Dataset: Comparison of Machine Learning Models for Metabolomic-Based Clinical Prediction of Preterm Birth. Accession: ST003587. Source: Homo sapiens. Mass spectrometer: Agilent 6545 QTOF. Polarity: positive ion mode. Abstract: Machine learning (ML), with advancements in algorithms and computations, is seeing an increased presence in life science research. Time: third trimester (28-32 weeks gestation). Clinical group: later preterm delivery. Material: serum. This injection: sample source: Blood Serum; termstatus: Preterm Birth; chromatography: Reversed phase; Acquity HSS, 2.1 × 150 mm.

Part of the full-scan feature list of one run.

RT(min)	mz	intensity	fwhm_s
3.94	256.115	1.1e3	4
3.94	352.222	5.7e2	3
3.94	101.020	5.4e2	4
3.95	176.069	3.0e3	4
3.95	344.227	2.9e3	3
3.95	488.272	1.5e3	3
3.95	265.154	1.1e3	3
3.95	202.051	7.6e2	2
3.95	124.076	6.9e2	4
3.95	211.058	6.4e2	4
3.95	255.170	2.4e3	3
3.95	183.079	1.2e3	3
3.95	170.081	1.1e3	4
3.95	303.131	1.0e3	5
3.95	207.072	6.7e2	3
3.95	247.078	5.3e2	4
3.96	192.064	3.9e3	3
3.96	303.190	6.2e2	3
3.97	345.177	2.4e3	4
3.97	147.031	9.8e2	54
3.97	409.203	9.8e2	6
3.97	343.030	7.1e2	4
3.97	182.116	6.8e2	7
3.97	183.063	1.0e3	4
3.97	263.073	7.8e2	4
3.97	202.048	6.2e2	3
3.97	269.185	6.0e2	3
3.98	499.251	1.8e3	3
3.98	183.100	1.4e3	8
3.98	154.086	8.0e2	4
3.98	472.241	5.3e2	3
3.98	404.214	3.5e3	8
3.98	654.346	1.9e3	4
3.98	88.510	5.3e2	4
3.99	589.319	2.7e3	6
3.99	543.278	1.8e3	6
3.99	478.251	1.4e3	7
3.99	361.173	6.4e2	3
3.99	158.048	4.0e3	3
3.99	175.034	3.7e3	7
3.99	444.245	7.3e2	22
3.99	612.335	7.2e2	17
3.99	163.045	6.5e2	3
4.00	388.219	3.5e3	3
4.00	386.204	2.3e3	12
4.00	151.073	1.9e3	4
4.00	189.014	1.2e3	3
4.00	764.429	9.7e2	4
4.00	199.058	8.8e2	4
4.00	557.293	8.8e2	15
4.00	427.230	7.7e2	3
4.00	279.040	6.4e2	3
4.00	543.306	5.3e2	19
4.00	627.354	5.3e2	3
4.00	137.535	2.6e3	3
4.00	305.147	1.3e3	4
4.00	335.157	1.0e3	3
4.01	559.308	2.1e3	7
4.01	113.096	7.5e2	4
4.01	601.319	7.4e2	6
4.02	179.068	1.7e3	4
4.02	385.143	1.2e3	3
4.02	728.382	9.0e2	5
4.02	290.158	8.7e2	5
4.02	473.270	5.6e2	6
4.02	402.198	5.4e2	6
4.02	603.333	5.2e2	16
4.02	239.090	2.2e3	5
4.02	390.247	2.1e3	3
4.02	192.099	1.2e3	14
4.02	301.152	1.1e3	3
4.02	358.206	7.1e2	3
4.03	700.387	2.5e3	16
4.03	307.162	9.6e2	4
4.03	204.100	8.0e2	4
4.03	176.105	7.5e2	3
4.03	548.292	5.5e2	10
4.03	255.119	2.1e3	9
4.03	667.377	8.7e2	9
4.04	156.102	1.3e3	4
4.04	286.200	5.3e2	4
4.04	167.068	2.4e3	3
4.04	196.058	2.3e3	3
4.04	308.688	7.9e2	10
4.04	317.154	6.9e2	6
4.05	190.084	1.3e3	3
4.05	536.270	7.6e2	3
4.05	251.088	6.5e2	4
4.06	213.073	1.2e3	3
4.06	152.107	1.0e3	4
4.06	463.289	8.9e2	8
4.06	224.164	7.5e2	3
4.06	169.085	6.8e2	8
4.06	264.156	5.7e2	3
4.07	293.185	1.6e3	3
4.08	185.079	3.7e3	4
4.08	260.185	1.8e3	3
4.08	524.282	1.6e3	8
4.08	100.076	9.9e2	10
4.08	184.169	5.8e2	2
4.09	115.041	1.6e3	5
4.09	211.058	9.9e2	3
4.09	243.120	2.5e3	5
4.09	275.080	2.0e3	5
4.09	399.122	1.7e3	3
4.09	414.199	6.5e2	4
4.09	421.105	5.9e2	3
4.09	753.449	5.7e2	2
4.10	209.079	3.7e3	4
4.10	594.324	2.1e3	14
4.10	259.115	1.9e3	8
4.10	372.186	1.1e3	4
4.10	197.056	6.6e2	3
4.10	191.128	6.4e2	4
4.10	128.106	5.8e2	4
4.10	640.360	2.2e3	12
4.10	616.368	1.4e3	12
4.11	613.266	1.9e3	3
4.11	441.246	1.8e3	6
4.11	289.125	1.0e3	3
4.11	215.091	5.4e2	5
4.11	255.084	1.8e3	3
4.11	211.144	1.4e3	5
4.11	339.188	6.3e2	3
4.12	632.363	8.1e2	5
4.12	316.685	6.2e2	6
4.12	116.551	5.5e2	2
4.13	264.125	1.4e3	4
4.13	289.151	1.2e3	20
4.13	335.659	6.3e2	6
4.13	398.204	7.9e2	10
4.13	295.078	7.7e2	6
4.13	472.241	7.3e2	7
4.13	116.107	7.1e2	4
4.14	453.229	8.0e2	5
4.14	193.083	3.2e3	5
4.14	163.073	3.0e3	3
4.14	141.090	8.6e2	4
4.14	251.124	5.7e2	4
4.14	123.092	5.3e2	17
4.15	371.226	1.8e3	3
4.15	205.091	1.5e3	3
4.15	129.090	6.1e2	4
4.15	241.104	2.9e3	4
4.16	202.596	9.8e2	4
4.16	263.138	8.5e2	3
4.16	189.050	6.8e2	3
4.16	372.226	5.5e2	2
4.16	294.167	5.3e2	3
4.17	753.449	1.9e3	2
4.17	221.128	1.8e3	3
4.17	271.115	1.3e3	6
4.17	201.110	1.3e3	4
4.17	446.225	1.2e3	4
4.17	254.174	9.5e2	3
4.17	305.147	6.8e2	3
4.18	200.164	2.1e3	3
4.18	152.037	6.3e2	4
4.18	322.211	5.7e2	6
4.18	213.073	2.9e3	3
4.18	670.377	1.9e3	14
4.18	253.154	1.6e3	4
4.18	218.012	1.1e3	3
4.18	509.272	8.5e2	19
4.18	627.245	7.7e2	2
4.18	839.450	7.5e2	10
4.18	113.986	5.9e2	4
4.18	950.517	5.2e2	13
4.19	224.029	2.8e3	3
4.19	114.128	1.7e3	3
4.19	155.013	1.5e3	3
4.19	765.415	1.5e3	6
4.19	165.052	5.8e2	3
4.19	714.402	5.5e2	16
4.19	206.034	5.4e2	5
4.19	130.023	5.2e2	4
4.19	626.351	3.5e3	9
4.19	811.456	3.0e3	8
4.19	333.148	1.9e3	4
4.19	275.138	1.3e3	4
4.19	539.270	1.1e3	4
4.19	77.039	8.2e2	4
4.19	248.125	7.8e2	4
4.19	310.059	7.4e2	3
4.19	259.038	5.3e2	3
4.20	778.445	5.5e2	13
4.20	345.179	2.1e3	3
4.20	197.115	1.4e3	5
4.20	410.147	6.3e2	3
4.21	291.167	2.6e3	6
4.21	213.012	8.2e2	4
4.21	193.143	2.8e3	6
4.21	364.222	1.4e3	13
4.21	117.091	6.4e2	6
4.21	189.078	5.3e2	4
4.21	301.152	5.3e2	5
4.22	429.169	1.8e3	3
4.22	136.562	6.9e2	6
4.22	222.149	1.1e3	3
4.23	362.240	1.2e3	3
4.23	123.081	8.9e2	6
4.23	610.319	8.3e2	6
4.23	163.084	7.8e2	4
4.23	148.562	6.5e2	4
4.23	392.200	5.3e2	13
4.24	287.145	1.1e3	5
4.24	513.303	9.8e2	3
4.24	288.180	8.7e2	3
4.24	391.192	5.9e2	14
4.24	603.790	2.4e3	3
4.24	217.097	1.4e3	3
4.24	252.120	6.5e2	5
4.25	294.085	1.7e3	5
4.25	510.758	1.5e3	3
4.25	635.351	1.5e3	7
4.25	361.152	1.3e3	5
4.25	116.550	9.4e2	6
4.25	727.436	7.0e2	13
4.26	751.428	2.1e3	12
4.26	345.082	7.2e2	6
4.26	253.142	5.2e2	4
4.26	237.158	5.2e2	13
4.26	207.063	8.9e2	13
4.26	258.169	6.5e2	3
4.27	497.272	2.0e3	23
4.27	169.085	1.0e3	7
4.27	162.127	9.2e2	4
4.27	675.816	7.7e2	3
4.27	632.299	5.7e2	4
4.27	203.139	2.2e3	3
4.27	303.156	1.9e3	3
4.27	179.155	1.2e3	4
4.27	233.126	8.9e2	3
4.27	269.099	6.2e2	4
4.27	706.395	6.0e2	14
4.27	636.352	6.0e2	9
4.28	177.052	1.2e3	4
4.28	372.220	8.0e2	10
4.28	723.402	6.0e2	19
4.29	208.131	6.8e2	3
4.29	206.079	5.7e2	6
4.29	175.034	2.6e3	8
4.29	191.068	2.4e3	5
4.29	443.148	2.0e3	3
4.29	208.095	1.7e3	3
4.29	314.216	1.6e3	3
4.29	416.212	1.4e3	3
4.29	245.135	1.4e3	4
4.29	273.130	1.2e3	3
4.29	297.189	9.1e2	3
4.29	219.069	5.3e2	3
4.30	705.392	1.4e3	13
4.30	135.081	9.1e2	3
4.30	172.133	6.9e2	3
4.30	513.267	5.8e2	10
4.30	238.180	4.0e3	4
4.30	194.115	3.7e3	3
4.30	737.419	2.2e3	26
4.30	254.175	8.1e2	4
4.31	224.126	1.5e3	6
4.31	552.313	1.4e3	5
4.31	363.198	3.7e3	4
4.31	227.103	8.6e2	3
4.31	712.387	7.7e2	9
4.31	313.152	6.9e2	3
4.31	123.091	5.9e2	33
4.32	415.252	1.3e3	3
4.32	922.523	1.9e3	16
4.32	456.248	1.8e3	4
4.32	879.500	1.7e3	13
4.32	539.271	7.5e2	3
4.32	154.123	5.2e2	4
4.33	876.492	7.7e2	27
4.34	165.102	1.8e3	4
4.34	386.204	1.6e3	4
4.34	125.071	1.2e3	4
4.34	574.357	6.1e2	5
4.35	878.498	4.2e3	13
4.35	214.105	1.2e3	3
4.35	733.329	9.2e2	3
4.35	420.258	7.2e2	12
4.35	441.738	6.4e2	13
4.36	139.076	2.8e3	5
4.36	247.141	2.6e3	3
4.36	779.432	5.9e2	35
4.36	438.739	5.6e2	12
4.36	114.092	1.3e3	4
4.37	583.309	6.6e2	6
4.37	400.219	1.4e3	15
4.37	243.120	8.6e2	6
4.38	248.126	3.2e3	3
4.38	764.437	2.0e3	17
4.38	781.444	1.5e3	18
4.38	419.756	1.3e3	12
4.38	240.095	1.2e3	4
4.38	816.460	1.0e3	14
4.38	620.340	8.3e2	17
4.39	238.100	3.2e3	3
4.39	303.141	2.2e3	7
4.39	166.122	2.0e3	3
4.39	161.058	1.0e3	4
4.39	430.747	7.1e2	11
4.39	246.023	6.5e2	3
4.39	217.098	6.1e2	3
4.39	253.104	2.6e3	8
4.39	473.195	1.4e3	3
4.39	446.258	8.5e2	4
4.39	456.260	8.2e2	3
4.39	555.313	6.7e2	21
4.39	584.264	6.4e2	8
4.39	240.121	5.3e2	4
4.40	477.306	4.0e3	10
4.40	239.089	2.6e3	7
4.40	173.108	7.1e2	4
4.40	721.389	6.6e2	6
4.40	303.166	1.5e3	13
4.40	235.070	1.5e3	3
4.41	377.176	7.4e2	4
4.42	109.101	1.0e3	4
4.42	252.066	8.6e2	3
4.42	666.381	6.7e2	24
4.42	300.180	6.4e2	4
4.42	223.094	3.5e3	6
4.42	169.120	1.6e3	3
4.42	225.073	1.5e3	6
4.42	231.090	1.2e3	3
4.42	69.070	1.1e3	3
4.42	497.774	8.0e2	13
4.42	380.253	7.4e2	5
4.42	154.086	6.3e2	3
4.42	230.084	5.8e2	3
4.42	172.133	5.6e2	3
4.43	183.101	8.3e2	4
4.43	427.754	8.1e2	11
4.43	475.791	7.1e2	13
4.43	528.289	5.7e2	11
4.44	989.565	3.1e3	11
4.44	663.382	1.0e3	7
4.44	738.421	8.1e2	27
4.44	204.078	6.0e2	4
4.45	263.115	3.7e3	3
4.45	746.419	1.4e3	5
4.45	375.194	6.4e2	4
4.45	486.783	5.4e2	11
4.45	394.168	3.5e3	3
4.45	771.362	1.6e3	3
4.45	506.276	1.1e3	12
4.45	253.154	8.2e2	3
4.45	283.114	8.0e2	5
4.45	279.120	5.9e2	3
4.45	343.217	5.2e2	6
4.46	193.084	2.6e3	6
4.46	892.512	1.3e3	15
4.46	242.149	6.5e2	3
4.46	209.115	5.8e2	6
4.46	475.290	1.5e3	12
4.46	456.257	1.4e3	3
4.46	459.278	9.2e2	4
4.46	204.100	7.9e2	5
4.46	583.824	5.9e2	15
4.46	291.167	5.7e2	3
4.47	476.305	3.5e3	3
4.47	258.131	1.9e3	6
4.47	222.110	1.2e3	4
4.47	285.130	1.2e3	4
4.47	486.280	1.1e3	13
4.47	460.238	7.5e2	4
4.47	240.159	6.1e2	3
4.47	313.152	5.5e2	3
4.47	257.099	2.2e3	6
4.47	254.175	8.9e2	3
4.47	249.118	6.9e2	3
4.48	487.175	1.5e3	3
4.48	567.317	9.0e2	4
4.48	208.095	8.8e2	4
4.48	987.565	6.0e2	26
4.48	874.503	3.5e3	15
4.48	126.091	1.1e3	5
4.48	460.284	5.8e2	17
4.48	565.190	5.3e2	3
4.49	407.224	2.1e3	4
4.49	286.200	9.0e2	3
4.49	190.085	6.6e2	3
4.49	412.219	5.4e2	4
4.50	341.215	1.8e3	3
4.50	848.487	1.8e3	22
4.50	494.274	7.0e2	11
4.50	927.528	6.6e2	11
4.50	331.171	6.2e2	5
4.50	174.128	4.0e3	6
4.50	241.104	3.8e3	5
4.50	344.193	1.6e3	5
4.51	120.081	2.4e3	3
4.51	175.074	1.7e3	3
4.51	511.287	1.2e3	20
4.51	254.136	7.4e2	3
4.51	301.152	6.4e2	5
4.51	774.449	6.2e2	16
4.51	552.314	5.4e2	5
4.51	483.789	5.3e2	9
